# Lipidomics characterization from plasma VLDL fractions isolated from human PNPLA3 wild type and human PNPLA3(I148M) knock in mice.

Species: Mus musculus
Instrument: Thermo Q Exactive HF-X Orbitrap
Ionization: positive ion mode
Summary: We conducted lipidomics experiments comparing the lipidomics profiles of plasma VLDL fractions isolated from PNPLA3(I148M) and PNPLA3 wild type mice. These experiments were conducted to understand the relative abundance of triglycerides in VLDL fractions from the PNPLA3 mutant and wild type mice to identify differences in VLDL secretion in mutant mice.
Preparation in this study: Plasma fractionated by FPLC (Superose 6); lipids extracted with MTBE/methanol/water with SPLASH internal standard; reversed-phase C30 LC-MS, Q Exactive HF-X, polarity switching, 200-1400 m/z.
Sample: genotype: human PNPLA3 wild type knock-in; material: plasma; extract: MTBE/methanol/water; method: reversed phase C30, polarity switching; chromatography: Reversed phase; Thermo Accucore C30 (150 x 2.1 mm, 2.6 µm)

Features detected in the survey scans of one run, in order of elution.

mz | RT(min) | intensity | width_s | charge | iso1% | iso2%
1011.917 | 17.95 | 1.4e5 | 6 | - | - | -
1055.944 | 17.97 | 3.9e5 | 7 | 1 | 94 | -
210.179 | 17.97 | 2.3e5 | 425 | - | - | -
1052.948 | 17.97 | 1.3e5 | 4 | - | - | -
670.610 | 18.00 | 3.3e5 | 5 | 1 | 54 | -
630.619 | 18.00 | 2.3e5 | 4 | - | - | -
759.673 | 18.00 | 1.4e5 | 18 | - | - | -
534.544 | 18.03 | 1.9e5 | 79 | - | - | -
381.341 | 18.03 | 1.3e5 | 25 | - | - | -
563.534 | 18.04 | 3.4e5 | 129 | - | - | -
222.135 | 18.04 | 1.4e5 | 43 | - | - | -
263.187 | 18.04 | 1.4e5 | 65 | - | - | -
315.122 | 18.04 | 1.3e5 | 26 | - | - | -
679.635 | 18.06 | 1.6e5 | 39 | - | - | -
453.398 | 18.09 | 1.5e5 | 119 | - | - | -
278.160 | 18.12 | 1.3e5 | 19 | - | - | -
261.196 | 18.12 | 1.3e5 | 13 | - | - | -
365.192 | 18.15 | 1.4e5 | 33 | - | - | -
719.646 | 18.16 | 4.2e5 | 8 | - | - | -
714.688 | 18.16 | 2.9e5 | 6 | 1 | 37 | -
215.175 | 18.16 | 1.5e5 | 83 | - | - | -
409.198 | 18.16 | 1.5e5 | 56 | - | - | -
604.603 | 18.18 | 2.8e5 | 4 | - | - | -
697.660 | 18.18 | 1.6e5 | 4 | - | - | -
622.614 | 18.19 | 6.8e5 | 6 | 1 | 42 | -
644.595 | 18.19 | 3.0e5 | 6 | - | - | -
230.248 | 18.19 | 1.5e5 | 79 | - | - | -
497.425 | 18.21 | 1.3e5 | 43 | - | - | -
277.069 | 18.22 | 2.3e5 | 31 | - | - | -
307.249 | 18.22 | 1.5e5 | 126 | - | - | -
277.202 | 18.22 | 1.4e5 | 35 | - | - | -
496.385 | 18.24 | 1.5e5 | 33 | - | - | -
223.070 | 18.24 | 1.5e5 | 14 | - | - | -
230.124 | 18.25 | 4.0e5 | 360 | - | - | -
513.420 | 18.25 | 1.7e5 | 231 | - | - | -
282.117 | 18.25 | 1.4e5 | 67 | - | - | -
533.541 | 18.28 | 4.0e5 | 161 | - | - | -
477.478 | 18.28 | 1.4e5 | 57 | - | - | -
204.124 | 18.28 | 1.4e5 | 20 | - | - | -
679.575 | 18.29 | 6.0e5 | 261 | - | - | -
373.183 | 18.29 | 1.4e5 | 24 | - | - | -
243.156 | 18.31 | 2.6e5 | 367 | - | - | -
744.674 | 18.31 | 1.6e5 | 26 | - | - | -
295.224 | 18.31 | 1.5e5 | 24 | - | - | -
321.264 | 18.31 | 1.4e5 | 9 | - | - | -
390.298 | 18.31 | 1.3e5 | 23 | - | - | -
369.350 | 18.31 | 1.3e5 | 22 | - | - | -
315.123 | 18.32 | 1.3e5 | 12 | - | - | -
295.213 | 18.36 | 1.7e5 | 120 | - | - | -
271.176 | 18.36 | 1.3e5 | 24 | - | - | -
812.699 | 18.37 | 3.5e5 | 5 | 1 | 58 | -
837.683 | 18.37 | 2.5e5 | 11 | - | - | -
740.578 | 18.37 | 1.8e5 | 15 | - | - | -
210.085 | 18.37 | 1.4e5 | 17 | - | - | -
281.160 | 18.37 | 1.4e5 | 9 | - | - | -
261.242 | 18.37 | 1.3e5 | 28 | - | - | -
266.148 | 18.37 | 1.3e5 | 38 | - | - | -
818.710 | 18.39 | 1.7e5 | 13 | - | - | -
241.070 | 18.39 | 1.5e5 | 27 | - | - | -
235.191 | 18.40 | 1.3e5 | 78 | - | - | -
381.340 | 18.41 | 1.4e5 | 11 | - | - | -
1011.917 | 18.47 | 2.1e5 | 6 | 1 | 99 | -
283.187 | 18.47 | 1.6e5 | 77 | - | - | -
1055.945 | 18.49 | 6.5e5 | 8 | 1 | 83 | -
1026.930 | 18.49 | 3.0e5 | 7 | 1 | 75 | -
1052.947 | 18.49 | 2.5e5 | 8 | - | - | -
1025.934 | 18.49 | 1.5e5 | 4 | - | - | -
235.192 | 18.49 | 1.4e5 | 10 | - | - | -
785.688 | 18.49 | 1.4e5 | 5 | - | - | -
281.234 | 18.49 | 1.3e5 | 7 | - | - | -
258.156 | 18.50 | 1.3e5 | 15 | - | - | -
295.224 | 18.52 | 1.3e5 | 13 | - | - | -
204.124 | 18.53 | 1.4e5 | 21 | - | - | -
535.502 | 18.56 | 1.7e5 | 10 | - | - | -
541.451 | 18.56 | 1.3e5 | 10 | - | - | -
549.536 | 18.56 | 1.3e5 | 27 | - | - | -
272.186 | 18.56 | 1.3e5 | 19 | - | - | -
213.171 | 18.58 | 1.7e5 | 161 | - | - | -
209.165 | 18.58 | 1.4e5 | 97 | - | - | -
542.427 | 18.59 | 1.9e5 | 124 | - | - | -
265.132 | 18.60 | 1.4e5 | 40 | - | - | -
211.144 | 18.60 | 1.3e5 | 18 | - | - | -
251.125 | 18.62 | 1.3e5 | 12 | - | - | -
293.209 | 18.63 | 1.4e5 | 42 | - | - | -
248.187 | 18.63 | 1.4e5 | 48 | - | - | -
279.157 | 18.63 | 1.3e5 | 16 | - | - | -
636.630 | 18.66 | 3.5e5 | 7 | - | - | -
995.912 | 18.66 | 1.6e5 | 5 | - | - | -
557.446 | 18.66 | 1.4e5 | 10 | - | - | -
637.629 | 18.68 | 2.7e5 | 8 | - | - | -
605.600 | 18.68 | 2.6e5 | 137 | - | - | -
740.578 | 18.68 | 1.6e5 | 13 | - | - | -
218.108 | 18.68 | 1.4e5 | 7 | - | - | -
245.172 | 18.68 | 1.3e5 | 11 | - | - | -
392.288 | 18.68 | 1.3e5 | 25 | - | - | -
814.715 | 18.69 | 1.5e5 | 7 | - | - | -
535.502 | 18.69 | 1.3e5 | 20 | - | - | -
429.319 | 18.71 | 1.7e5 | 82 | - | - | -
329.157 | 18.72 | 1.3e5 | 17 | - | - | -
341.230 | 18.72 | 1.3e5 | 11 | - | - | -
251.223 | 18.74 | 1.3e5 | 22 | - | - | -
309.203 | 18.75 | 1.8e5 | 164 | - | - | -
297.203 | 18.75 | 1.6e5 | 41 | - | - | -
751.633 | 18.75 | 1.4e5 | 55 | - | - | -
659.514 | 18.77 | 1.5e5 | 23 | - | - | -
207.149 | 18.77 | 1.4e5 | 51 | - | - | -
294.939 | 18.78 | 1.7e5 | 124 | - | - | -
661.661 | 18.78 | 1.4e5 | 7 | - | - | -
244.140 | 18.80 | 1.7e5 | 173 | - | - | -
288.922 | 18.80 | 1.5e5 | 50 | - | - | -
340.332 | 18.80 | 1.4e5 | 40 | - | - | -
323.183 | 18.81 | 1.9e5 | 150 | - | - | -
291.254 | 18.81 | 1.6e5 | 96 | - | - | -
341.157 | 18.81 | 1.6e5 | 71 | - | - | -
647.559 | 18.81 | 1.6e5 | 8 | - | - | -
829.717 | 18.81 | 1.4e5 | 7 | - | - | -
343.154 | 18.81 | 1.3e5 | 29 | - | - | -
315.123 | 18.82 | 1.5e5 | 18 | - | - | -
263.149 | 18.82 | 1.4e5 | 29 | - | - | -
642.603 | 18.82 | 1.3e5 | 6 | - | - | -
669.628 | 18.84 | 1.6e5 | 13 | - | - | -
469.393 | 18.85 | 1.9e5 | 175 | - | - | -
272.186 | 18.88 | 1.4e5 | 9 | - | - | -
814.715 | 18.88 | 1.3e5 | 19 | - | - | -
888.709 | 18.90 | 1.8e5 | 7 | - | - | -
224.150 | 18.90 | 1.6e5 | 313 | - | - | -
215.175 | 18.90 | 1.5e5 | 53 | - | - | -
229.105 | 18.90 | 1.4e5 | 44 | - | - | -
286.237 | 18.90 | 1.3e5 | 6 | - | - | -
281.160 | 18.91 | 1.6e5 | 8 | - | - | -
281.233 | 18.93 | 1.4e5 | 23 | - | - | -
301.126 | 18.93 | 1.3e5 | 20 | - | - | -
211.144 | 18.93 | 1.3e5 | 18 | - | - | -
1014.756 | 18.94 | 2.2e5 | 5 | 1 | 72 | -
240.153 | 18.94 | 1.4e5 | 33 | - | - | -
258.156 | 18.94 | 1.3e5 | 20 | - | - | -
278.269 | 18.94 | 1.3e5 | 7 | - | - | -
760.864 | 18.96 | 1.7e5 | 4 | - | - | -
320.256 | 18.96 | 1.3e5 | 38 | - | - | -
443.334 | 18.97 | 3.1e5 | 291 | - | - | -
294.155 | 18.97 | 2.1e5 | 51 | - | - | -
420.332 | 18.97 | 1.5e5 | 68 | - | - | -
378.321 | 18.97 | 1.5e5 | 25 | - | - | -
335.978 | 18.97 | 1.3e5 | 21 | - | - | -
373.183 | 18.97 | 1.3e5 | 8 | - | - | -
248.187 | 18.99 | 1.7e5 | 15 | - | - | -
546.286 | 18.99 | 1.7e5 | 60 | - | - | -
661.661 | 18.99 | 1.5e5 | 11 | - | - | -
277.202 | 18.99 | 1.4e5 | 39 | - | - | -
360.324 | 18.99 | 1.4e5 | 28 | - | - | -
725.688 | 18.99 | 1.3e5 | 13 | - | - | -
705.591 | 19.00 | 2.2e5 | 115 | - | - | -
339.177 | 19.01 | 2.1e5 | 449 | - | - | -
740.579 | 19.01 | 1.4e5 | 13 | - | - | -
432.281 | 19.04 | 1.6e5 | 163 | - | - | -
948.915 | 19.04 | 1.6e5 | 5 | - | - | -
283.070 | 19.04 | 1.3e5 | 8 | - | - | -
659.514 | 19.04 | 1.3e5 | 14 | - | - | -
735.638 | 19.06 | 1.9e5 | 62 | - | - | -
562.575 | 19.06 | 1.6e5 | 86 | - | - | -
212.176 | 19.06 | 1.4e5 | 51 | - | - | -
343.246 | 19.06 | 1.4e5 | 29 | - | - | -
231.159 | 19.07 | 2.8e5 | 144 | - | - | -
287.147 | 19.07 | 1.9e5 | 307 | - | - | -
223.070 | 19.07 | 1.5e5 | 46 | - | - | -
286.238 | 19.07 | 1.3e5 | 4 | - | - | -
672.627 | 19.09 | 5.2e5 | 6 | 1 | 42 | -
632.634 | 19.09 | 3.4e5 | 5 | - | - | -
633.631 | 19.09 | 2.5e5 | 25 | - | - | -
212.159 | 19.10 | 2.4e5 | 382 | - | - | -
257.136 | 19.10 | 1.8e5 | 146 | - | - | -
384.347 | 19.10 | 1.6e5 | 208 | - | - | -
275.147 | 19.10 | 1.4e5 | 13 | - | - | -
207.149 | 19.12 | 1.4e5 | 10 | - | - | -
407.335 | 19.12 | 1.3e5 | 21 | - | - | -
337.160 | 19.12 | 1.3e5 | 26 | - | - | -
945.695 | 19.13 | 5.3e5 | 6 | 1 | 71 | -
276.119 | 19.13 | 2.7e5 | 372 | - | - | -
267.157 | 19.13 | 1.7e5 | 173 | - | - | -
240.190 | 19.13 | 1.4e5 | 11 | - | - | -
864.708 | 19.15 | 3.6e5 | 11 | 1 | 51 | -
914.724 | 19.15 | 2.1e5 | 6 | 1 | 63 | -
592.567 | 19.15 | 1.7e5 | 35 | - | - | -
254.161 | 19.15 | 1.6e5 | 64 | - | - | -
246.120 | 19.15 | 1.6e5 | 67 | - | - | -
1011.778 | 19.15 | 1.6e5 | 3 | - | - | -
241.070 | 19.15 | 1.3e5 | 21 | - | - | -
801.495 | 19.15 | 1.3e5 | 18 | - | - | -
700.606 | 19.16 | 3.8e5 | 39 | - | - | -
689.643 | 19.16 | 1.5e5 | 55 | - | - | -
272.186 | 19.16 | 1.4e5 | 30 | - | - | -
995.711 | 19.18 | 2.0e5 | 6 | - | - | -
266.148 | 19.18 | 1.5e5 | 36 | - | - | -
258.156 | 19.18 | 1.3e5 | 10 | - | - | -
413.266 | 19.19 | 4.9e5 | 346 | - | - | -
995.913 | 19.19 | 2.4e5 | 6 | - | - | -
216.146 | 19.19 | 1.3e5 | 16 | - | - | -
233.154 | 19.19 | 1.3e5 | 8 | - | - | -
1017.893 | 19.21 | 2.7e5 | 8 | 1 | 80 | -
1040.771 | 19.21 | 2.1e5 | 4 | 1 | 93 | -
740.578 | 19.21 | 1.6e5 | 18 | - | - | -
591.565 | 19.22 | 3.6e5 | 123 | - | - | -
343.245 | 19.22 | 1.5e5 | 10 | - | - | -
329.157 | 19.22 | 1.5e5 | 26 | - | - | -
229.105 | 19.22 | 1.4e5 | 11 | - | - | -
429.319 | 19.22 | 1.4e5 | 30 | - | - | -
293.209 | 19.22 | 1.4e5 | 13 | - | - | -
281.160 | 19.22 | 1.3e5 | 14 | - | - | -
219.145 | 19.23 | 2.3e5 | 282 | - | - | -
231.120 | 19.23 | 2.0e5 | 190 | - | - | -
261.242 | 19.23 | 1.4e5 | 18 | - | - | -
413.324 | 19.23 | 1.4e5 | 69 | - | - | -
328.254 | 19.25 | 4.4e5 | 329 | - | - | -
262.113 | 19.25 | 1.5e5 | 17 | - | - | -
248.187 | 19.25 | 1.4e5 | 9 | - | - | -
381.149 | 19.26 | 1.7e5 | 147 | - | - | -
263.187 | 19.26 | 1.4e5 | 60 | - | - | -
341.112 | 19.26 | 1.3e5 | 23 | - | - | -
278.160 | 19.26 | 1.3e5 | 11 | - | - | -
406.293 | 19.28 | 1.4e5 | 15 | - | - | -
795.628 | 19.29 | 2.7e5 | 5 | 1 | 77 | -
991.869 | 19.29 | 1.5e5 | 15 | - | - | -
270.156 | 19.29 | 1.3e5 | 7 | - | - | -
305.157 | 19.29 | 1.3e5 | 24 | - | - | -
659.514 | 19.31 | 1.4e5 | 18 | - | - | -
496.385 | 19.31 | 1.3e5 | 3 | - | - | -
344.176 | 19.32 | 3.1e5 | 202 | - | - | -
744.674 | 19.32 | 1.6e5 | 49 | - | - | -
381.340 | 19.32 | 1.4e5 | 41 | - | - | -
341.157 | 19.32 | 1.4e5 | 32 | - | - | -
341.230 | 19.34 | 1.5e5 | 39 | - | - | -
432.238 | 19.34 | 1.4e5 | 27 | - | - | -
338.108 | 19.34 | 1.4e5 | 50 | - | - | -
513.420 | 19.34 | 1.4e5 | 69 | - | - | -
373.183 | 19.35 | 1.3e5 | 31 | - | - | -
875.756 | 19.35 | 1.3e5 | 11 | - | - | -
1037.793 | 19.37 | 4.2e5 | 6 | 1 | 74 | -
921.695 | 19.37 | 3.5e5 | 11 | 1 | 58 | -
283.224 | 19.37 | 2.7e5 | 298 | - | - | -
437.193 | 19.37 | 2.0e5 | 156 | - | - | -
987.685 | 19.37 | 1.9e5 | 4 | 1 | 88 | -
252.145 | 19.37 | 1.7e5 | 382 | - | - | -
228.146 | 19.37 | 1.5e5 | 87 | - | - | -
890.724 | 19.40 | 5.0e5 | 11 | 1 | 68 | -
414.270 | 19.40 | 1.8e5 | 139 | - | - | -
679.635 | 19.40 | 1.7e5 | 41 | - | - | -
895.679 | 19.40 | 1.5e5 | 9 | - | - | -
265.003 | 19.40 | 1.3e5 | 8 | - | - | -
1021.727 | 19.41 | 2.4e5 | 5 | 1 | 65 | -
531.525 | 19.41 | 1.3e5 | 29 | - | - | -
278.160 | 19.41 | 1.3e5 | 11 | - | - | -
443.183 | 19.42 | 3.5e5 | 129 | - | - | -
725.688 | 19.42 | 1.3e5 | 15 | - | - | -
222.135 | 19.44 | 1.6e5 | 73 | - | - | -
365.192 | 19.44 | 1.5e5 | 41 | - | - | -
210.085 | 19.44 | 1.3e5 | 7 | - | - | -
785.688 | 19.45 | 1.5e5 | 27 | - | - | -
354.285 | 19.45 | 1.3e5 | 14 | - | - | -
369.351 | 19.47 | 2.2e5 | 23 | - | - | -
258.156 | 19.47 | 1.4e5 | 8 | - | - | -
497.425 | 19.47 | 1.3e5 | 8 | - | - | -
213.110 | 19.48 | 3.6e5 | 305 | - | - | -
840.708 | 19.48 | 2.2e5 | 18 | - | - | -
335.978 | 19.48 | 1.4e5 | 14 | - | - | -
311.256 | 19.50 | 1.8e5 | 308 | - | - | -
399.308 | 19.51 | 4.8e5 | 245 | - | - | -
279.144 | 19.51 | 1.5e5 | 18 | - | - | -
338.108 | 19.51 | 1.3e5 | 10 | - | - | -
215.125 | 19.54 | 5.8e5 | 368 | - | - | -
299.182 | 19.54 | 4.4e5 | 403 | - | - | -
659.605 | 19.54 | 2.4e5 | 111 | - | - | -
551.241 | 19.54 | 2.0e5 | 127 | - | - | -
726.611 | 19.54 | 2.0e5 | 113 | - | - | -
744.674 | 19.54 | 1.9e5 | 7 | - | - | -
313.162 | 19.54 | 1.9e5 | 146 | - | - | -
252.181 | 19.54 | 1.6e5 | 330 | - | - | -
378.321 | 19.54 | 1.4e5 | 16 | - | - | -
561.572 | 19.56 | 3.4e5 | 102 | - | - | -
617.635 | 19.56 | 1.7e5 | 20 | - | - | -
248.124 | 19.56 | 1.5e5 | 11 | - | - | -
209.165 | 19.56 | 1.5e5 | 55 | - | - | -
476.307 | 19.56 | 1.5e5 | 9 | - | - | -
217.120 | 19.56 | 1.4e5 | 13 | - | - | -
272.970 | 19.57 | 2.0e5 | 80 | - | - | -
212.139 | 19.57 | 1.6e5 | 14 | - | - | -
279.157 | 19.57 | 1.5e5 | 9 | - | - | -
230.248 | 19.57 | 1.3e5 | 17 | - | - | -
722.589 | 19.59 | 4.2e5 | 134 | - | - | -
770.690 | 19.59 | 2.0e5 | 106 | - | - | -
343.224 | 19.59 | 2.0e5 | 231 | - | - | -
333.240 | 19.59 | 1.6e5 | 16 | - | - | -
257.136 | 19.59 | 1.6e5 | 21 | - | - | -
265.003 | 19.59 | 1.4e5 | 13 | - | - | -
243.182 | 19.59 | 1.3e5 | 4 | - | - | -
1013.700 | 19.60 | 2.0e5 | 5 | - | - | -
325.260 | 19.60 | 1.5e5 | 7 | - | - | -
216.145 | 19.60 | 1.3e5 | 10 | - | - | -
1063.810 | 19.62 | 6.1e5 | 6 | 1 | 78 | -
963.684 | 19.62 | 3.2e5 | 5 | 1 | 86 | -
761.672 | 19.62 | 2.4e5 | 19 | - | - | -
337.234 | 19.62 | 2.2e5 | 167 | - | - | -
248.187 | 19.62 | 2.2e5 | 18 | - | - | -
263.149 | 19.62 | 1.8e5 | 56 | - | - | -
227.212 | 19.62 | 1.8e5 | 166 | - | - | -
339.214 | 19.62 | 1.4e5 | 9 | - | - | -
686.656 | 19.62 | 1.3e5 | 6 | - | - | -
297.167 | 19.63 | 2.2e5 | 229 | - | - | -
323.145 | 19.63 | 1.8e5 | 161 | - | - | -
408.332 | 19.63 | 1.8e5 | 115 | - | - | -
323.219 | 19.63 | 1.7e5 | 57 | - | - | -
320.256 | 19.63 | 1.6e5 | 30 | - | - | -
277.202 | 19.63 | 1.4e5 | 19 | - | - | -
304.121 | 19.63 | 1.4e5 | 9 | - | - | -
1018.787 | 19.64 | 2.5e5 | 4 | 1 | 92 | -
231.135 | 19.64 | 1.9e5 | 219 | - | - | -
872.683 | 19.64 | 1.6e5 | 6 | - | - | -
321.264 | 19.64 | 1.5e5 | 48 | - | - | -
743.678 | 19.64 | 1.4e5 | 15 | - | - | -
816.709 | 19.66 | 4.1e5 | 15 | 1 | 54 | -
549.536 | 19.66 | 1.5e5 | 11 | - | - | -
871.679 | 19.69 | 2.3e5 | 13 | - | - | -
963.777 | 19.69 | 1.6e5 | 11 | - | - | -
204.124 | 19.69 | 1.3e5 | 12 | - | - | -
897.695 | 19.70 | 4.3e5 | 9 | 1 | 59 | -
341.266 | 19.70 | 3.7e5 | 348 | - | - | -
226.099 | 19.70 | 2.8e5 | 84 | - | - | -
917.743 | 19.70 | 2.4e5 | 10 | - | - | -
229.105 | 19.70 | 1.7e5 | 6 | - | - | -
216.160 | 19.70 | 1.4e5 | 12 | - | - | -
406.293 | 19.72 | 1.6e5 | 20 | - | - | -
744.674 | 19.72 | 1.6e5 | 7 | - | - | -
207.149 | 19.72 | 1.5e5 | 21 | - | - | -
691.612 | 19.72 | 1.5e5 | 7 | - | - | -
821.664 | 19.72 | 1.4e5 | 7 | - | - | -
248.124 | 19.73 | 1.7e5 | 13 | - | - | -
338.108 | 19.73 | 1.4e5 | 5 | - | - | -
444.324 | 19.73 | 1.3e5 | 18 | - | - | -
212.176 | 19.73 | 1.3e5 | 14 | - | - | -
275.124 | 19.75 | 3.9e5 | 145 | - | - | -
409.312 | 19.75 | 3.1e5 | 181 | - | - | -
890.725 | 19.75 | 1.6e5 | 5 | - | - | -
477.478 | 19.75 | 1.5e5 | 60 | - | - | -
329.157 | 19.76 | 1.5e5 | 14 | - | - | -
791.692 | 19.78 | 2.6e5 | 28 | - | - | -
814.715 | 19.78 | 1.7e5 | 19 | - | - | -
277.202 | 19.78 | 1.5e5 | 17 | - | - | -
240.153 | 19.78 | 1.3e5 | 15 | - | - | -
847.679 | 19.78 | 1.3e5 | 4 | - | - | -
921.764 | 19.79 | 4.1e5 | 14 | - | - | -
214.180 | 19.79 | 1.8e5 | 76 | - | - | -
242.187 | 19.81 | 3.1e5 | 7 | - | - | -
372.280 | 19.81 | 2.4e5 | 128 | - | - | -
210.085 | 19.81 | 1.6e5 | 20 | - | - | -
251.125 | 19.81 | 1.5e5 | 7 | - | - | -
844.730 | 19.81 | 1.4e5 | 7 | - | - | -
262.113 | 19.81 | 1.4e5 | 12 | - | - | -
288.922 | 19.81 | 1.3e5 | 7 | - | - | -
989.701 | 19.82 | 4.7e5 | 5 | 1 | 78 | -
266.147 | 19.82 | 1.9e5 | 60 | - | - | -
311.183 | 19.82 | 1.8e5 | 370 | - | - | -
840.709 | 19.82 | 1.8e5 | 10 | - | - | -
766.717 | 19.82 | 1.7e5 | 70 | - | - | -
283.187 | 19.82 | 1.6e5 | 20 | - | - | -
293.209 | 19.82 | 1.5e5 | 12 | - | - | -
373.183 | 19.82 | 1.4e5 | 10 | - | - | -
262.050 | 19.84 | 1.4e5 | 11 | - | - | -
243.181 | 19.84 | 1.3e5 | 9 | - | - | -
311.145 | 19.85 | 1.7e5 | 56 | - | - | -
466.376 | 19.85 | 1.3e5 | 8 | - | - | -
241.070 | 19.87 | 1.3e5 | 40 | - | - | -
272.186 | 19.88 | 1.3e5 | 9 | - | - | -
873.695 | 19.89 | 5.0e5 | 9 | - | - | -
847.679 | 19.89 | 2.0e5 | 4 | - | - | -
338.217 | 19.89 | 1.8e5 | 177 | - | - | -
939.685 | 19.89 | 1.5e5 | 13 | - | - | -
989.794 | 19.91 | 6.4e5 | 13 | 1 | 70 | 27
897.694 | 19.91 | 4.4e5 | 7 | 1 | 59 | -
939.777 | 19.91 | 2.5e5 | 11 | - | - | -
761.673 | 19.91 | 1.9e5 | 10 | - | - | -
214.180 | 19.91 | 1.8e5 | 10 | - | - | -
321.203 | 19.91 | 1.5e5 | 5 | - | - | -
381.340 | 19.91 | 1.3e5 | 22 | - | - | -
392.288 | 19.92 | 1.4e5 | 6 | - | - | -
272.155 | 19.94 | 3.1e5 | 168 | - | - | -
947.711 | 19.94 | 2.4e5 | 4 | - | - | -
430.364 | 19.94 | 1.5e5 | 19 | - | - | -
744.674 | 19.94 | 1.5e5 | 4 | - | - | -
483.272 | 19.94 | 1.5e5 | 21 | - | - | -
365.192 | 19.94 | 1.4e5 | 7 | - | - | -
261.242 | 19.94 | 1.4e5 | 33 | - | - | -
311.256 | 19.94 | 1.3e5 | 6 | - | - | -
432.238 | 19.94 | 1.3e5 | 15 | - | - | -
279.181 | 19.96 | 2.5e5 | 82 | - | - | -
766.719 | 19.96 | 1.7e5 | 9 | - | - | -
267.157 | 19.96 | 1.7e5 | 6 | - | - | -
817.713 | 19.96 | 1.6e5 | 11 | - | - | -
257.172 | 19.96 | 1.5e5 | 18 | - | - | -
245.136 | 19.96 | 1.4e5 | 27 | - | - | -
325.162 | 19.97 | 2.5e5 | 73 | - | - | -
282.117 | 19.97 | 1.9e5 | 71 | - | - | -
